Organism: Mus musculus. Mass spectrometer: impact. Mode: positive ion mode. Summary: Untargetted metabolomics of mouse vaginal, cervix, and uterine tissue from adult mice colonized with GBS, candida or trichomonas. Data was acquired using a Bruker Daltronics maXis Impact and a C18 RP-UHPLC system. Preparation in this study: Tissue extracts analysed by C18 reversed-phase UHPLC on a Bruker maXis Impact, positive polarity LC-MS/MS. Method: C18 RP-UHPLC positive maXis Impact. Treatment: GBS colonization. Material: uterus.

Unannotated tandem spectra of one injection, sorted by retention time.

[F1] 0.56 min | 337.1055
strong (>30%): 294.9191 312.9300
medium (5-30%): 270.9200 272.8895 276.9097 277.9004 290.8986 292.8947 295.9197 296.9168 297.8998 299.9117 306.8990 308.9077 309.9096 310.9037 313.9302 314.9336 317.9347 331.2191 332.2188 337.1075

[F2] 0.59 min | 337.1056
strong (>30%): 276.9093 294.9184 308.9080 312.9294
medium (5-30%): 258.8978 286.9084 288.8952 290.9017 295.9219 296.9138 297.9044 299.9030 306.8980 310.9035 313.9268 314.9289 331.2135 337.1040

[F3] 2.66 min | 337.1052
strong (>30%): 294.9192 312.9296 337.1055
medium (5-30%): 252.9236 269.9189 276.9111 277.9084 286.8954 286.9366 290.8992 292.8925 295.9196 296.9206 297.9018 299.9053 308.9028 309.9073 313.9284 314.9267 317.9364 318.9353

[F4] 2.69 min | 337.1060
strong (>30%): 294.9199 308.9088 312.9295 337.1070
medium (5-30%): 242.9239 251.9117 269.9210 272.8905 276.9080 277.9084 286.8993 290.9015 295.9208 296.9134 297.9017 299.9070 313.2107 313.9285 314.9293 317.9355 326.9222 331.2184

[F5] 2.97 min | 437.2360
strong (>30%): 437.2348
medium (5-30%): 350.8746 368.8860 378.8714 386.8973 396.8831
weak (<5%): 102.0920 202.1080 314.8602 332.8487 358.3688 360.8613 370.8737 379.8701 380.8632 388.3628 397.8900 432.8717

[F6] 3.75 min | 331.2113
strong (>30%): 331.2096
medium (5-30%): 115.0412 123.1170 149.0602 192.0895 193.9448 202.1062 232.9356 260.9199 269.9232 290.8978 299.9040 308.9123 329.1965

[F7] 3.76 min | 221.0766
strong (>30%): 132.0694 174.9860 176.9811 180.0364
medium (5-30%): 84.9600 131.0600 138.9629 140.9615 147.0566 148.0633 156.9751 158.9706 181.0391 192.9580 194.9928 215.0237

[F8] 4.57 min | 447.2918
strong (>30%): 447.2947
medium (5-30%): 262.9158 271.9204 428.8544
weak (<5%): 100.0778 202.1058 263.9220 360.3741 368.8841 372.8566

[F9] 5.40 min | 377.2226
strong (>30%): 377.2213
medium (5-30%): 145.1026 290.8972 292.1658 308.9092 309.9093 375.2139

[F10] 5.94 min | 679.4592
strong (>30%): 679.4621
medium (5-30%): 140.1447
weak (<5%): 184.0750

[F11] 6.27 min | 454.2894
strong (>30%): 255.2335 313.2745
medium (5-30%): 256.2370 311.2581 314.2793
weak (<5%): 95.0863 109.1000 257.2463 282.2790

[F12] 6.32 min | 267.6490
strong (>30%): 104.1080 125.0006 136.9314 154.9423 184.0739 190.9631 216.9796
medium (5-30%): 86.0961 98.9845 118.9218 131.0014 133.0663 139.0312 149.0143 162.9492 172.9527 180.9590 181.0273 198.9687 217.9896 228.9802 240.0993

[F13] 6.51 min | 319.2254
strong (>30%): 97.9675 110.9767 128.9861 146.9970 165.0082 172.9540 190.9627 232.9359 295.1214 317.1820 319.2249
medium (5-30%): 134.9984 154.9419 155.0468 207.0520 228.9811 257.1027

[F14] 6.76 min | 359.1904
strong (>30%): 341.1790 359.1904
medium (5-30%): 128.9878 129.9937 201.0451 247.0673 254.0818 265.0742 342.1802
weak (<5%): 110.9763 111.9838 148.0053 183.0340 202.0529 211.0280 214.0524 228.0662 229.0586 235.0566 262.9164 266.0832 343.1850

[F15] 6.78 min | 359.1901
strong (>30%): 341.1796 359.1892
medium (5-30%): 115.9789 128.9890 136.9334 148.0050 165.0086 184.0734 190.9644 197.0503 199.0295 201.0412 217.0400 235.0501 247.0653 254.0830 262.9214 263.9153 265.0765 335.0106 342.1817 343.1889

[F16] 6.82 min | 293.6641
strong (>30%): 104.1065 112.9918 125.0020 184.0734 198.9678 216.9791
medium (5-30%): 86.0973 131.0014 136.9319 139.0335 149.0118 154.9415 162.9486 167.0222 172.9545 180.9588 190.9624 210.9706 228.9814 258.0398 269.9205 277.2192

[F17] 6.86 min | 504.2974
strong (>30%): 283.2642
medium (5-30%): 102.0917 284.2680 504.2979
weak (<5%): 380.3153

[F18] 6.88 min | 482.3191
strong (>30%): 283.2643
medium (5-30%): 284.2676 341.3065
weak (<5%): 244.0853 342.3093 482.3158

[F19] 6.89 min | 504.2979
strong (>30%): 283.2644
medium (5-30%): 102.0921 284.2677 380.3143 504.2965

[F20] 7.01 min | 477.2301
strong (>30%): 341.3060 477.2309
medium (5-30%): 95.0869 136.9325 154.9421 172.9541 184.0749 190.9645 210.9690 228.9790 246.9920 283.2648 310.3076 341.2450 421.2020
weak (<5%): 71.0870 98.9846 109.1011 123.1179 155.0111 192.9561 439.2179

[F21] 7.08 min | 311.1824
strong (>30%): 104.1070 184.0747 256.0055
medium (5-30%): 86.0979 95.0847 112.9929 124.9989 131.0027 139.0309 149.0131 167.0446 172.9542 180.9578 190.9633 198.9688 214.9417 216.9791 228.9805 240.1000 254.9957 270.9684 274.0113

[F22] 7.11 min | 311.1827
strong (>30%): 104.1066 184.0739
medium (5-30%): 86.0990 112.9901 125.0000 131.0016 139.0336 149.0134 154.9438 162.9483 172.9518 176.0600 180.9600 190.9640 196.9288 198.9658 210.9643 214.9416 216.9807 228.9767 246.9884 255.9986

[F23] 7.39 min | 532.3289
strong (>30%): 311.2943 532.3296
medium (5-30%): 102.0926 104.1075 184.0750 312.2997 331.2166 408.3416
weak (<5%): 246.9821 313.3100 409.3445

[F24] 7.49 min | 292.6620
strong (>30%): 174.0438 176.0606 194.0723
medium (5-30%): 95.0868 102.0927 128.0029 146.0145 146.0513 156.0350 158.0491 162.0442 164.0245 164.0612 192.0551
weak (<5%): 109.9915 144.0360 146.1212 160.0875 177.0613 180.0560 195.0711

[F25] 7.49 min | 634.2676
strong (>30%): 311.2961 504.2659 510.2858 634.2657
medium (5-30%): 184.0738 204.0319 312.2986 359.2462 368.3520 369.3550 424.3101 511.2873 522.2791
weak (<5%): 142.9380 505.2709

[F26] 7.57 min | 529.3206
strong (>30%): 311.2958
medium (5-30%): 102.0920 312.2989 408.3464

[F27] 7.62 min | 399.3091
strong (>30%): 399.3092
medium (5-30%): 337.2092 339.2216
weak (<5%): 86.0970 125.0011 157.0993 163.0152 181.0285 184.0735 216.9827 283.2653 297.2815 307.1735 311.2960 312.2940 313.2074 317.1805 321.2090 331.2099 338.2070 340.2309 357.2347

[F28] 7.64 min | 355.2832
strong (>30%): 355.2824
medium (5-30%): 220.9358 285.1766 297.2830 303.1851 304.1901 317.1805 335.1890
weak (<5%): 184.0741 199.0600 239.0620

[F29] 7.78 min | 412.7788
strong (>30%): 311.2966 337.2068
medium (5-30%): 86.0954 125.0005 163.0176 184.0733 216.9793 312.2984 319.1915 331.2163 338.2097 339.2227 341.2382 355.2159 357.2360 359.2481 365.2368
weak (<5%): 180.9588 181.0287 354.8773 363.2227 410.2459

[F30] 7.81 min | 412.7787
strong (>30%): 311.2952
medium (5-30%): 163.0156 184.0725 312.2985 337.2050 338.2094 355.2148
weak (<5%): 86.0983 125.0019 190.9619 216.9812 319.1989 331.2188 339.2169 341.2402 357.2348 359.2502 365.2335

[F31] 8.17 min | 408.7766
strong (>30%): 311.2944
medium (5-30%): 86.0978 124.9991 163.0168 184.0762 312.3003 319.1976 331.2190 337.2062 339.2244 355.2143
weak (<5%): 198.9691 264.2693 341.1770 342.1834 345.2143 363.2229 371.2632

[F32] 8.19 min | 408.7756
strong (>30%): 311.2949 337.2075
medium (5-30%): 86.0972 124.9992 163.0162 184.0747 198.9667 264.2679 312.2990 319.1920 331.2168 337.1552 339.2209 341.1712 355.2120 357.2359

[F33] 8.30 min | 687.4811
strong (>30%): 687.4812
medium (5-30%): 335.2205 685.4644
weak (<5%): 121.0650 184.0750 264.2703 310.3127 317.2086 336.2254 341.3048 375.2487 391.2441 392.2465 478.3309 545.4193 546.4266 684.4528 685.3610 685.9626

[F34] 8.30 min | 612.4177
strong (>30%): 612.4149
weak (<5%): 184.0756 283.2620 506.3561 609.3138 609.3591

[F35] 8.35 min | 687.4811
strong (>30%): 687.4803
medium (5-30%): 184.0740 335.2206 685.4650
weak (<5%): 280.1898 317.2117 336.2224 375.2526 391.2480 392.2471 684.4576 685.3419 685.9633

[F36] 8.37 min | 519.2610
strong (>30%): 519.2617
medium (5-30%): 184.0741 516.3974 517.3891
weak (<5%): 341.2399 362.2592 371.2685 380.2627 477.2263 517.3116

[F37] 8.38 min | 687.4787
strong (>30%): 685.4631 687.4797
medium (5-30%): 184.0744 335.2199 391.2478
weak (<5%): 301.2132 317.2111 684.4550 685.9621

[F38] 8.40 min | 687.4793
strong (>30%): 685.4639 687.4800
medium (5-30%): 184.0733 317.2083 335.2188 391.2489 685.9635
weak (<5%): 373.2357 684.4557

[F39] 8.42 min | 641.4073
strong (>30%): 641.4074
medium (5-30%): 283.2644 639.3918
weak (<5%): 184.0763 255.2306 264.2693 311.2977 371.2675 371.7649 380.2708 560.3586 638.3737 638.4424 638.4834

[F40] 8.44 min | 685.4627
strong (>30%): 685.4639
medium (5-30%): 683.4477
weak (<5%): 184.0744 283.2687 317.2106 318.2137 319.2232 327.2267 333.2089 335.2219 339.2208 340.2271 343.1979 349.2030 351.2151 357.2381 373.2322 389.2294 391.2470 392.2495 478.3264 682.4412

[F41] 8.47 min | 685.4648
strong (>30%): 685.4638
weak (<5%): 184.0738 317.2097 318.2086 327.2288 333.2078 335.2202 337.2812 339.2212 349.1975 357.2352 373.2365 375.2518 389.2335 390.2316 391.2485 478.3258 479.3307 483.2378 559.3456 682.4376 683.4446

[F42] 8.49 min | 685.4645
strong (>30%): 685.4634
weak (<5%): 184.0742 283.2616 317.2086 318.2114 327.2253 333.2018 335.2178 339.2202 349.1958 353.2275 373.2374 375.2495 389.2291 391.2420 392.2467 409.2566 478.3295 545.3439 682.4335 683.3782 683.4502

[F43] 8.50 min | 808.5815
strong (>30%): 184.0737
medium (5-30%): 146.9828 185.0771 603.5353 625.5161 626.5186 629.4734 630.4769 749.5076 750.5079 753.4687 754.4694 806.5612 808.5810
weak (<5%): 86.0966 604.5400

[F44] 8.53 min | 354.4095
strong (>30%): 354.4101
medium (5-30%): 184.0763

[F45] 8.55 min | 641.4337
strong (>30%): 641.4323
medium (5-30%): 283.2645 639.3873
weak (<5%): 117.0922 184.0753 255.2295 311.2911

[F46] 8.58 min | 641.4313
strong (>30%): 641.4329
medium (5-30%): 283.2637 639.3839
weak (<5%): 184.0714 255.2333 284.2690 311.2977 620.7314 638.4955

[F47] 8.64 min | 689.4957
strong (>30%): 686.4678 687.4766 689.4933
medium (5-30%): 184.0729
weak (<5%): 335.2162 391.2492 685.4673 687.3031 687.3729

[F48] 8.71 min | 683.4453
strong (>30%): 683.4478
medium (5-30%): 184.0741 389.2344
weak (<5%): 283.2636 311.2930 317.2065 319.2239 680.4612 681.4235

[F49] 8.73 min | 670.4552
strong (>30%): 670.4526
weak (<5%): 175.1322 184.0727 283.2674 311.2943 319.2184 667.4373 668.3718 668.4380

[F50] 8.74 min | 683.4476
strong (>30%): 683.4465
medium (5-30%): 311.2954 317.2072
weak (<5%): 318.2141 319.2246 325.2762 333.2088 373.2378 389.2397 597.4056 681.4258

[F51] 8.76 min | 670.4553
strong (>30%): 670.4550
weak (<5%): 184.0778 280.1910 375.2492 667.4470 668.4319

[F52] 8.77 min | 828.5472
strong (>30%): 184.0727
medium (5-30%): 86.0961 146.9819 185.0761 623.5013 645.4810 646.4820 649.5162 769.4723 770.4734 828.5457
weak (<5%): 624.5026 647.4902 771.4778 773.5131 825.5360 826.5031

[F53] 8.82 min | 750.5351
strong (>30%): 184.0730 361.2717
medium (5-30%): 164.0092 185.0764 362.2731 387.2899 390.2744 609.5214 747.5018 748.5188
weak (<5%): 95.0861 119.0850 135.1174 146.9822 157.1020 203.1802 330.2782 388.2939 391.2832 464.3053 606.5485 750.5348

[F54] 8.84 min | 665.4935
strong (>30%): 665.4936
medium (5-30%): 353.2287 409.2534
weak (<5%): 184.0732 317.2068 410.2553 663.3926 663.4764

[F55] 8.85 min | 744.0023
strong (>30%): 184.0726
medium (5-30%): 185.0747 601.5159 744.0002
weak (<5%): 602.5161 603.5229 605.5480 703.4575

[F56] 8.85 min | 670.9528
strong (>30%): 667.5063 670.9547
medium (5-30%): 184.0738 311.2951 317.2119 318.2137 319.2192 668.4672

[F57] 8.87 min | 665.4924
strong (>30%): 665.4941
medium (5-30%): 353.2309 409.2523
weak (<5%): 184.0692 267.1032 309.2786 311.2874 317.2071 354.2299 373.2288 662.4510 663.4684

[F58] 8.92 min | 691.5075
strong (>30%): 691.5065
medium (5-30%): 353.2292 409.2548 688.4777 689.4886
weak (<5%): 184.0717 339.2901 351.2089 354.2364 389.2501 407.2359 410.2580 447.2846 523.3568 687.4629 688.3171 688.7806 689.1051 689.3382 689.7897

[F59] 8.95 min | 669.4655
strong (>30%): 669.4655
medium (5-30%): 317.2071 666.4952 667.4553
weak (<5%): 184.0717 283.2614 311.2872 318.2138 333.2061 335.2183 373.2314 389.2349 391.2425 644.7474 665.4877

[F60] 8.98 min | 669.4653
strong (>30%): 669.4645
medium (5-30%): 317.2083 666.4945 667.4509
weak (<5%): 184.0733 283.2627 311.2926 318.2086 333.2015 335.1800 335.2187 373.2315 374.2350 375.2428 645.0883 665.4927 666.4338 667.3586
